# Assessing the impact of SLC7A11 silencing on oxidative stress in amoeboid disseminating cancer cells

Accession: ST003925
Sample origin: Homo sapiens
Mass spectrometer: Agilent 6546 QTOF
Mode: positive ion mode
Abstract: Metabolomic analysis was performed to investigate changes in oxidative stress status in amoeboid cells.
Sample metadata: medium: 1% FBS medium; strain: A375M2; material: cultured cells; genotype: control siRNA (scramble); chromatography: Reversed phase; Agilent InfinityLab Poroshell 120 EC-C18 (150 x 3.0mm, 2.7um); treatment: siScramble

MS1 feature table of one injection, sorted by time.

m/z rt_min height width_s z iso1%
441.261 0.16 1.0e4 8 - -
1004.238 0.17 1.1e4 7 - -
451.301 0.17 8.6e3 4 - -
657.362 0.17 5.7e3 4 - -
288.920 0.19 2.1e4 3 - -
776.228 0.19 1.6e4 4 - -
437.234 0.19 1.4e4 5 - -
299.161 0.19 8.5e3 3 - -
134.099 0.21 2.3e4 14 - -
480.847 0.21 9.8e3 3 - -
217.103 0.21 9.5e3 13 - -
266.926 0.21 6.5e3 6 - -
475.323 0.21 5.5e3 11 - -
282.903 0.22 2.0e4 6 - -
328.896 0.22 1.6e4 4 - -
574.459 0.22 9.1e3 4 - -
588.811 0.22 8.4e3 4 - -
396.883 0.22 7.6e3 5 - -
355.366 0.22 6.6e3 6 - -
604.787 0.22 6.4e3 4 - -
542.816 0.22 6.3e3 6 - -
128.019 0.24 2.3e4 8 1 12
474.831 0.24 1.7e4 4 - -
162.973 0.24 1.4e4 6 - -
458.854 0.24 1.2e4 4 - -
170.927 0.24 1.1e4 6 - -
218.909 0.24 1.1e4 5 - -
125.986 0.24 8.5e3 6 - -
215.920 0.24 8.2e3 8 - -
182.962 0.24 7.5e3 6 - -
100.956 0.26 8.4e3 9 - -
274.272 0.26 5.2e3 4 - -
140.001 0.27 1.9e4 9 - -
186.006 0.27 1.9e4 10 - -
174.877 0.27 1.2e4 14 - -
126.967 0.27 6.8e3 12 - -
300.336 0.27 5.6e3 12 - -
220.882 0.27 5.6e3 7 - -
354.336 0.27 5.5e3 18 - -
136.930 0.29 2.6e4 9 - -
